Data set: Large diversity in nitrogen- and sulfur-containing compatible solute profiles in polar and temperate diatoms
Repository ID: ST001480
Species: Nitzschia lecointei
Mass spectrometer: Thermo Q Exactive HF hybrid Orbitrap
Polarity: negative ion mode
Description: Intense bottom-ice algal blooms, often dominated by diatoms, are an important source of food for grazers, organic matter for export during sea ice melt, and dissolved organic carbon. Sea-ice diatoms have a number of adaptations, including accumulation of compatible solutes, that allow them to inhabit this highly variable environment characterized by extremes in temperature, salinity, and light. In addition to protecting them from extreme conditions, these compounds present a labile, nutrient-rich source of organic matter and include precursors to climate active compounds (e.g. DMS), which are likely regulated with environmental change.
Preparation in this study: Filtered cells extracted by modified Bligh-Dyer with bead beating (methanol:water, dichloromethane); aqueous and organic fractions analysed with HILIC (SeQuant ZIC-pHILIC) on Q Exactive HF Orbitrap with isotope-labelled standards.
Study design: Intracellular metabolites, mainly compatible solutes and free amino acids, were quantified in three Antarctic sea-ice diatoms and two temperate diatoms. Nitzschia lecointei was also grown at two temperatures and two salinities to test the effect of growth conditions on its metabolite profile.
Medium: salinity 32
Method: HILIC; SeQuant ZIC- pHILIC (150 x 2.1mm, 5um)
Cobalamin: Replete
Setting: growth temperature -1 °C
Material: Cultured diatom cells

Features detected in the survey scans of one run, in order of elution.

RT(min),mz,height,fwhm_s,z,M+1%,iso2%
10.07,129.091,9.4e4,9,-,-,-
10.09,227.488,2.1e5,40,-,-,-
10.09,80.011,1.0e5,11,-,-,-
10.09,242.901,9.5e4,8,-,-,-
10.10,78.958,2.1e5,12,-,-,-
10.11,339.046,1.3e5,4,-,-,-
10.11,116.006,1.1e5,13,-,-,-
10.13,65.997,3.4e5,12,-,-,-
10.13,88.003,9.4e4,5,-,-,-
10.14,60.957,2.5e5,16,-,-,-
10.14,171.006,2.4e5,13,-,-,-
10.14,84.008,1.4e5,43,-,-,-
10.14,187.062,1.2e5,9,-,-,-
10.16,82.029,5.9e5,10,-,-,-
10.16,96.008,2.4e5,10,-,-,-
10.16,165.078,1.4e5,4,-,-,-
10.17,61.011,1.6e5,7,-,-,-
10.17,101.060,1.5e5,37,-,-,-
10.17,60.973,1.3e5,11,-,-,-
10.17,61.010,1.3e5,14,-,-,-
10.19,225.089,1.4e5,12,-,-,-
10.20,163.024,1.1e5,17,-,-,-
10.20,171.138,8.7e4,12,-,-,-
10.22,130.040,4.6e5,9,-,-,-
10.22,129.003,3.9e5,18,-,-,-
10.22,144.981,2.5e5,16,-,-,-
10.22,198.078,1.9e5,11,-,-,-
10.22,320.173,1.3e5,8,-,-,-
10.23,237.025,5.1e5,15,-,-,-
10.23,329.074,2.2e5,5,-,-,-
10.23,731.195,1.5e5,5,-,-,-
10.23,253.003,1.3e5,13,-,-,-
10.25,183.014,4.2e5,15,-,-,-
10.25,597.155,2.8e5,9,-,-,-
10.25,102.055,2.2e5,15,-,-,-
10.25,141.001,1.0e5,4,-,-,-
10.25,111.006,8.3e4,9,-,-,-
10.26,124.006,5.1e5,13,-,-,-
10.26,195.033,4.9e5,6,-,-,-
10.26,169.098,1.6e5,13,-,-,-
10.26,87.044,1.5e5,40,-,-,-
10.26,273.121,1.1e5,10,-,-,-
10.26,239.023,9.6e4,9,-,-,-
10.28,60.947,4.4e5,9,-,-,-
10.28,463.114,4.3e5,8,-,-,-
10.28,61.036,3.2e5,6,-,-,-
10.28,110.993,1.6e5,25,-,-,-
10.29,61.017,3.0e5,13,-,-,-
10.29,282.102,1.7e5,11,-,-,-
10.29,119.016,1.2e5,10,-,-,-
10.29,115.039,1.1e5,16,-,-,-
10.30,198.992,1.9e5,18,-,-,-
10.30,213.074,1.9e5,8,-,-,-
10.30,287.192,1.7e5,13,-,-,-
10.35,89.023,1.8e5,26,-,-,-
10.35,149.024,1.3e5,7,-,-,-
10.36,101.023,4.9e5,22,-,-,-
10.36,193.014,2.8e5,10,-,-,-
10.36,143.107,1.9e5,12,-,-,-
10.36,113.023,1.0e5,5,-,-,-
10.38,74.024,2.4e5,27,-,-,-
10.39,61.017,4.7e5,12,-,-,-
10.39,328.125,3.9e5,8,-,-,-
10.39,166.043,1.3e5,12,-,-,-
10.41,119.034,2.5e5,15,-,-,-
10.42,209.066,2.8e5,17,-,-,-
10.42,72.008,1.4e5,10,-,-,-
10.45,122.035,4.0e5,8,-,-,-
10.45,107.024,3.1e5,15,-,-,-
10.45,111.019,1.8e5,8,-,-,-
10.45,85.028,1.2e5,27,-,-,-
10.47,92.024,6.7e5,8,-,-,-
10.47,150.066,4.6e5,4,-,-,-
10.47,173.046,1.2e5,7,-,-,-
10.47,347.084,1.2e5,5,-,-,-
10.48,130.040,7.0e5,8,-,-,-
10.48,131.035,6.8e5,5,-,-,-
10.48,121.051,6.6e5,5,-,-,-
10.48,171.067,6.5e5,7,-,-,-
10.48,82.029,6.5e5,5,-,-,-
10.48,136.051,6.5e5,9,-,-,-
10.48,148.051,6.1e5,5,-,-,-
10.48,163.062,5.9e5,7,-,-,-
10.48,118.040,5.9e5,12,-,-,-
10.48,123.055,5.2e5,4,-,-,-
10.48,157.051,5.1e5,8,-,-,-
10.48,66.009,5.0e5,11,-,-,-
10.48,81.045,5.0e5,5,-,-,-
10.48,95.024,4.9e5,6,-,-,-
10.48,372.152,4.7e5,11,-,-,-
10.48,159.067,4.3e5,8,-,-,-
10.48,124.051,4.0e5,8,-,-,-
10.48,186.078,3.8e5,8,-,-,-
10.48,138.066,3.6e5,9,-,-,-
10.48,133.051,3.6e5,19,-,-,-
10.48,147.067,3.6e5,18,-,-,-
10.48,111.055,3.6e5,6,-,-,-
10.48,189.077,3.0e5,6,-,-,-
10.48,198.078,2.9e5,12,-,-,-
10.48,149.046,2.5e5,6,-,-,-
